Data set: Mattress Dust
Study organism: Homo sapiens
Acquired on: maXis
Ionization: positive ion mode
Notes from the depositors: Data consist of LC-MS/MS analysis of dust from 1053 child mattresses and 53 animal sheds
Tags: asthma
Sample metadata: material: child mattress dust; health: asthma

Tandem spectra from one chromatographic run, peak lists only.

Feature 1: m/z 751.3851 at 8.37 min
751.3851   100, 751.4775   13

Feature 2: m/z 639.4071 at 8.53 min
553.2882   5, 639.4067   100

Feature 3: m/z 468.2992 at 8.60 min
177.1141   6, 377.2125   7, 385.1799   7, 465.2954   7, 466.3103   7, 468.2984   100

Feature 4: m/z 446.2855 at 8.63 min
133.0880   6, 446.2846   100

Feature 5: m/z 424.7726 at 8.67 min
137.1321   3, 267.2660   2, 324.3258   100, 325.3298   12, 385.1773   4, 386.1794   2, 424.7734   2

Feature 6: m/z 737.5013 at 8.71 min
737.4981   100

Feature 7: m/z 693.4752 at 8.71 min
693.4756   100, 693.6672   1

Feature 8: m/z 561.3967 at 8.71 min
561.3973   100

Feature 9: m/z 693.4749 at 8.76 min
693.4751   100

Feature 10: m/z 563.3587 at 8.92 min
133.0868   3, 177.1127   5, 334.1952   3, 561.3972   41, 563.3590   100

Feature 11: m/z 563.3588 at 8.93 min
289.1630   4, 333.1928   3, 560.3532   3, 561.3964   26, 563.3566   100

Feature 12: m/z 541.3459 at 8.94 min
133.0869   3, 144.0770   5, 166.0908   2, 221.1438   2, 333.1908   3, 377.2104   2, 538.3292   3, 538.8384   3, 541.3455   100

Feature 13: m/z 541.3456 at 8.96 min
133.0837   4, 215.1271   5, 283.2584   7, 289.1620   3, 333.1884   6, 538.8360   7, 541.3463   100

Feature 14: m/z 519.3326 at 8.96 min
133.0859   5, 144.0757   3, 221.1389   2, 289.1645   2, 333.1894   2, 377.2188   2, 385.1873   2, 419.2141   3, 516.3190   4, 516.8216   2, 517.3712   18, 517.8085   2, 519.3323   100

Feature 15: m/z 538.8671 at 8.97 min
133.0871   46, 144.0773   100, 166.0929   51, 177.1093   35, 283.2614   51, 333.1872   59

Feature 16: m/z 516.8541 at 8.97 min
133.0855   66, 144.0746   47, 155.0960   22, 166.0881   40, 177.1140   100, 188.1024   23, 265.1661   23, 289.1627   41, 331.1633   32, 333.1869   56, 375.1989   29, 377.2152   51

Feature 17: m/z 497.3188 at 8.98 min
133.0858   6, 144.0766   4, 177.1133   3, 221.1382   1, 333.1903   4, 377.2122   3, 427.2119   4, 479.2287   1, 494.3077   3, 497.3169   100

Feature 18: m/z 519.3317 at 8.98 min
133.0870   4, 144.0798   3, 162.9905   6, 166.0902   5, 177.1133   5, 289.1634   4, 333.1877   4, 359.2083   4, 439.1689   5, 457.1689   4, 516.8239   4, 517.3710   15, 519.3310   100

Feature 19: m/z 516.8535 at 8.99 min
133.0888   100, 144.0800   77, 166.0882   66, 177.1116   66, 188.1004   61, 333.1909   74, 375.1961   76, 377.2137   65

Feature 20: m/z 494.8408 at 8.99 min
133.0844   100, 144.0768   42, 177.1097   63, 178.1179   22, 188.1027   37, 221.1380   30, 289.1602   60, 333.1842   32, 334.1848   22, 347.1610   34, 375.2014   35, 377.2158   64, 419.2206   29, 427.2099   62, 463.2510   26, 472.2907   41, 481.2599   27

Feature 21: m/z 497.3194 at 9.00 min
133.0834   3, 144.0764   3, 177.1144   6, 287.1449   2, 289.1603   2, 419.2203   3, 427.2081   6, 497.3183   100

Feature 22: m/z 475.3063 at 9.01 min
133.0867   3, 144.0761   2, 166.0903   3, 177.1121   4, 375.2131   3, 377.2171   3, 437.2415   3, 472.3036   4, 472.8018   5, 473.3453   15, 475.3060   100

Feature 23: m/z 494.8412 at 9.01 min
144.0794   46, 166.0886   37, 175.0965   26, 177.1128   100, 188.1021   30, 289.1656   40, 333.1894   91, 375.2088   30, 377.2127   34, 427.2105   91, 428.2167   25, 481.2611   32

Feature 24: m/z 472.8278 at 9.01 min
117.0914   35, 133.0860   69, 144.0768   79, 166.0864   43, 177.1112   52, 221.1413   30, 233.0669   44, 251.0868   38, 289.1601   100, 333.1887   36, 393.2100   34, 413.2851   33, 419.2296   38

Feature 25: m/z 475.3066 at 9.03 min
133.0888   6, 144.0775   4, 177.1107   7, 289.1667   2, 333.1876   5, 375.2142   2, 377.2174   3, 419.2209   2, 463.2405   2, 472.2883   3, 472.7975   2, 473.2975   3, 473.3424   11, 475.3060   100

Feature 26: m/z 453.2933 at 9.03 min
133.0824   5, 144.0794   5, 177.1130   4, 233.0679   3, 333.1889   4, 377.2145   3, 421.2291   3, 437.2211   4, 450.2846   4, 450.7803   4, 451.7877   3, 453.2919   100

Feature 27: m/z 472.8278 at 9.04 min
133.0864   100, 144.0773   53, 166.0918   79, 177.1136   77, 221.1428   52, 333.1893   62, 377.2147   45, 421.2395   64

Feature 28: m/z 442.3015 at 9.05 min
333.1891   62, 419.2269   100

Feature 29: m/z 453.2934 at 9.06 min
177.1137   5, 221.1400   3, 233.0737   4, 289.1634   6, 331.1725   4, 428.7681   4, 450.2825   3, 453.2917   100

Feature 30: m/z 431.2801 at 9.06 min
177.1142   12, 311.2939   97, 312.2963   41, 313.3047   15, 428.7747   15, 429.2121   10, 429.3185   56, 431.2785   100

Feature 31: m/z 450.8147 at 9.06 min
166.0907   69, 233.0686   67, 277.1032   100, 428.2610   77

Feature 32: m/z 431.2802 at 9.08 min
311.2956   61, 312.2995   28, 429.3176   19, 431.2804   100

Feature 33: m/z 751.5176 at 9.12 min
471.2314   1, 751.5177   100

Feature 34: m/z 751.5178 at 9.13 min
751.5173   100

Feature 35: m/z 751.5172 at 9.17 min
751.5176   100

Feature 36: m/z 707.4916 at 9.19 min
707.4900   100

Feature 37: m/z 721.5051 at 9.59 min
283.2634   3, 721.5054   100

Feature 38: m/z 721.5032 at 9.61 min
721.5033   100

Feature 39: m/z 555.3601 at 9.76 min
144.0748   5, 166.0898   4, 555.3607   100

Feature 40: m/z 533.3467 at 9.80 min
133.0889   6, 144.0777   8, 166.0871   4, 177.1096   6, 221.1374   7, 530.8395   5, 533.3458   100
